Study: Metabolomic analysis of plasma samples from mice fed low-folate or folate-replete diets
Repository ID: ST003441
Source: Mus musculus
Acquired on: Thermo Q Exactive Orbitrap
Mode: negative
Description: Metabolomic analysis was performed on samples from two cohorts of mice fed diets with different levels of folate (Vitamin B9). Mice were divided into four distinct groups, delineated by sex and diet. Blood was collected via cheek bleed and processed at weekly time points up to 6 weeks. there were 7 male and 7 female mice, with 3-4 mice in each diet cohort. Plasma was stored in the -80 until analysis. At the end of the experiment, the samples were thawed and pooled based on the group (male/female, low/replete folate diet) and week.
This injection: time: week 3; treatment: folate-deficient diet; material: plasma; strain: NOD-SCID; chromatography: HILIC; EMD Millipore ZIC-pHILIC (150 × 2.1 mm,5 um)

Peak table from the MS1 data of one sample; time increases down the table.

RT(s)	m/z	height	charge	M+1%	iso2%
1083	772.250	1.4e5	2	86	-
1083	124.002	9.5e4	-	-	-
1083	838.397	8.8e4	-	-	-
1083	760.758	7.8e4	-	-	-
1083	162.936	6.2e4	-	-	-
1083	82.087	3.4e4	-	-	-
1084	789.409	2.6e5	-	-	-
1084	873.384	1.8e5	-	-	-
1084	266.929	1.1e5	-	-	-
1084	189.009	4.9e4	-	-	-
1085	246.930	8.2e4	-	-	-
1085	754.423	5.9e4	-	-	-
1086	966.015	1.1e5	-	-	-
1086	114.936	1.0e5	-	-	-
1087	838.062	2.5e5	-	-	-
1087	754.088	2.2e5	-	-	-
1087	767.418	2.1e5	-	-	-
1087	845.730	7.9e4	-	-	-
1089	944.026	6.6e4	-	-	-
1089	719.099	6.1e4	-	-	-
1090	767.752	6.1e4	-	-	-
1090	768.086	4.2e4	-	-	-
1091	852.717	7.5e4	-	-	-
1091	792.746	5.0e4	-	-	-
1091	580.314	4.7e4	-	-	-
1091	909.038	3.5e4	-	-	-
1091	832.735	3.3e4	-	-	-
1092	710.778	1.5e5	-	-	-
1092	868.058	9.0e4	-	-	-
1092	854.728	7.2e4	-	-	-
1092	878.713	5.7e4	-	-	-
1092	713.440	5.7e4	-	-	-
1092	748.764	5.4e4	-	-	-
1092	799.732	5.0e4	-	-	-
1092	825.063	4.4e4	-	-	-
1092	828.752	4.2e4	-	-	-
1092	843.386	4.1e4	-	-	-
1093	95.980	1.8e5	-	-	-
1093	657.794	1.3e5	-	-	-
1093	783.758	1.2e5	3	76	-
